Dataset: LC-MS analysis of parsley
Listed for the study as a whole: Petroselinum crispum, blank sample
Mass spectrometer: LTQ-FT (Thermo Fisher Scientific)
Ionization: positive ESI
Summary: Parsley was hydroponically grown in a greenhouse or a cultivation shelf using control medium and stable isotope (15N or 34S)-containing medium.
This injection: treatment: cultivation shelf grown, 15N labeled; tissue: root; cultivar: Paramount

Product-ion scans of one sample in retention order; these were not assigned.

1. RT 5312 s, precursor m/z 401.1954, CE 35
141.070 29
150.937 31
155.126 44
168.988 34
211.210 39
225.063 26
243.088 36
255.274 29
283.281 27
303.255 32
313.164 63
317.154 49
331.087 47
339.256 31
341.294 30
355.159 47
382.344 28
383.233 100

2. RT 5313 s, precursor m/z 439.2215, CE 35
139.018 8
157.031 7
166.986 8
184.989 8
193.203 30
213.064 14
229.125 100
265.219 7
327.144 16
377.180 90
379.273 7
393.352 26
403.331 9
404.447 10
405.126 41
407.426 9
420.361 22
421.310 65

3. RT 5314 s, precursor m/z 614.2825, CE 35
237.123 18
309.367 21
371.204 19
391.191 21
413.474 22
425.316 29
427.305 26
447.288 24
509.527 22
525.527 26
543.542 21
553.656 24
565.517 32
567.559 87
583.388 31
595.916 100
596.638 94
597.448 20

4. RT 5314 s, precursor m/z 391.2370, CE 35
149.045 8
193.108 13
205.039 6
211.060 100
219.015 10
237.117 7
247.170 10
259.181 6
277.083 5
319.328 6
331.327 5
355.291 12
363.326 24
373.276 82

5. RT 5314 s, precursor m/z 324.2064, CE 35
268.177 100

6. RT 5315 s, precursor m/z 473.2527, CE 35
193.095 48
201.122 28
217.080 34
231.113 37
255.169 28
269.140 31
273.287 46
296.209 34
297.163 31
311.280 34
315.296 36
340.125 54
363.235 47
381.372 60
393.464 32
439.461 40
454.377 41
455.358 100

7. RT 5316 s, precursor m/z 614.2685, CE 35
369.059 13
383.278 29
422.486 12
437.165 19
447.204 13
509.247 12
533.610 12
550.681 16
553.450 13
555.618 14
566.511 13
567.671 37
568.399 19
570.429 17
583.466 13
595.479 100
596.151 33
596.993 83

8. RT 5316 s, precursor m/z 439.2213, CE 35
157.100 7
166.878 5
185.122 8
193.106 28
213.067 10
229.059 100
265.126 6
270.140 8
309.210 7
327.118 13
377.269 93
379.375 7
393.358 28
403.432 8
404.951 51
411.355 5
420.472 20
421.268 65

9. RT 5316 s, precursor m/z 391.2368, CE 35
148.934 8
193.109 18
205.098 5
211.144 100
219.128 9
223.144 4
237.151 9
247.132 8
257.198 5
259.262 12
271.188 4
279.095 4
331.271 4
355.350 10
363.323 27
373.275 98

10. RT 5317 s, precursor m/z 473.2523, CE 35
193.194 82
199.141 44
201.093 42
213.077 57
217.126 53
245.182 69
273.215 49
296.272 51
325.244 48
340.357 50
347.276 46
349.345 41
353.289 39
368.302 50
381.329 100
427.254 56
439.481 60
455.423 89

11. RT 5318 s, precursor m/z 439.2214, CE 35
167.092 7
184.910 8
193.137 36
200.959 8
213.025 20
229.134 98
270.131 8
327.229 11
351.370 6
353.222 7
377.285 100
379.286 8
393.259 39
395.396 7
403.480 8
404.975 56
420.293 15
421.172 97

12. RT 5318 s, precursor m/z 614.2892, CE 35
331.105 15
351.251 16
387.352 19
425.516 41
483.425 16
508.313 15
525.567 32
533.498 23
537.683 15
551.442 47
555.281 27
565.517 20
568.340 18
582.362 16
595.005 54
595.709 100
596.595 82
597.528 15

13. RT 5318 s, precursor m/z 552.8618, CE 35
181.142 6
321.214 5
404.454 23
405.385 100
418.344 5
421.796 5
423.272 12
464.666 6
477.280 7
493.423 10
503.169 6
507.457 8
511.325 5
516.356 5
517.203 5
520.454 5
534.520 28
535.377 23

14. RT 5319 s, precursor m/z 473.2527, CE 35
159.118 39
193.169 94
201.076 38
211.127 45
217.094 53
245.272 72
273.252 84
296.236 43
311.188 47
339.225 49
340.324 77
363.354 39
368.382 45
381.363 84
393.435 54
439.380 66
454.555 57
455.395 100

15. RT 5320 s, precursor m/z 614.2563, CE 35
295.267 23
391.364 21
395.119 29
483.280 32
517.687 22
521.342 20
553.513 29
555.363 23
567.641 35
568.988 41
571.153 23
577.265 34
582.480 20
585.815 22
595.485 100
596.334 95
597.469 31
605.026 26

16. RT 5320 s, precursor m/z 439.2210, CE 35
166.894 9
193.128 32
213.104 12
229.149 93
295.218 7
327.202 16
365.254 6
377.236 95
379.355 14
393.201 40
395.294 7
403.261 18
404.663 21
405.265 35
407.396 8
411.312 11
420.354 23
421.174 100

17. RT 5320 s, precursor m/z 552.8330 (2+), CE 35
379.162 5
381.393 5
404.321 16
405.396 100
418.370 13
423.209 10
465.392 4
477.284 10
493.771 6
503.219 5
506.443 5
507.302 8
517.354 4
534.319 13
535.349 22

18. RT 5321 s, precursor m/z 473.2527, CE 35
159.066 41
173.007 39
193.169 72
217.125 47
245.184 52
255.121 48
273.302 49
296.253 58
311.300 53
315.375 56
339.319 60
340.245 53
353.328 40
367.208 58
381.341 100
409.230 40
439.436 56
455.402 78

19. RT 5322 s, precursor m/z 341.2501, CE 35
323.271 100

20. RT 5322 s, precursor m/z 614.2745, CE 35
235.080 18
409.461 18
425.376 19
525.323 35
545.024 19
551.257 20
553.558 19
564.825 21
567.477 28
568.678 32
571.166 24
577.744 25
579.469 19
591.611 41
595.008 18
595.633 100
596.582 48
597.522 25

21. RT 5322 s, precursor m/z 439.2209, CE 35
167.039 7
193.197 35
213.143 9
229.050 89
265.209 8
270.173 7
327.122 15
377.293 100
379.363 17
381.458 12
393.275 35
402.433 7
403.269 17
405.022 43
407.288 7
411.387 7
420.483 35
421.308 78

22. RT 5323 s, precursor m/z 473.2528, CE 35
159.104 49
193.219 84
217.158 57
227.134 60
245.160 97
273.191 74
296.245 71
297.214 74
311.306 56
314.269 58
339.282 100
340.292 64
363.344 59
367.434 67
368.421 73
381.328 89
439.451 80
455.434 91

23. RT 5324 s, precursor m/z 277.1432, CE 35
82.978 36
121.148 12
137.083 11
165.033 13
175.160 10
179.225 15
189.101 10
195.230 11
219.089 17
221.204 17
231.035 37
233.262 19
235.217 43
241.032 15
247.255 9
249.036 29
259.189 100
262.308 10

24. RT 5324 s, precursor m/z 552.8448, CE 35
404.304 16
405.415 100
417.956 8
423.268 12
450.979 4
477.385 6
492.430 8
493.512 6
502.915 5
507.367 12
517.203 4
521.570 6
534.484 34
535.528 21
543.716 5

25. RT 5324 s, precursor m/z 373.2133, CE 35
143.048 14
185.019 100
289.191 4
326.357 9
329.388 5
354.363 24

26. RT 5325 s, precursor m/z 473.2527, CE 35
193.103 80
199.174 44
217.258 48
227.131 49
245.225 61
273.203 64
296.282 43
311.222 53
315.351 60
340.344 47
353.312 41
363.432 51
367.340 57
368.379 42
381.374 94
439.461 57
454.400 40
455.388 100

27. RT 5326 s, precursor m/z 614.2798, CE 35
289.153 27
351.240 15
425.380 14
470.205 17
483.178 20
513.355 15
567.516 25
568.322 19
577.479 24
579.439 23
581.965 21
587.076 18
590.889 23
592.017 15
592.974 15
595.416 100
596.452 81
597.578 22

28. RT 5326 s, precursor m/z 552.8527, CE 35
307.199 4
325.171 4
365.406 6
381.351 8
401.305 5
404.325 17
405.313 100
422.823 10
439.242 4
465.719 6
477.234 12
493.470 7
494.351 5
495.396 4
507.566 4
516.511 4
534.391 20
535.306 22

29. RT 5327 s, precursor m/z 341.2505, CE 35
305.348 5
323.269 100

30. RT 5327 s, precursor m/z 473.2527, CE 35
193.204 82
227.140 60
245.157 68
273.212 68
296.200 70
297.226 40
311.204 73
315.270 59
325.259 47
339.378 50
340.366 46
349.310 46
363.269 43
367.281 50
368.243 68
381.389 80
454.397 42
455.373 100
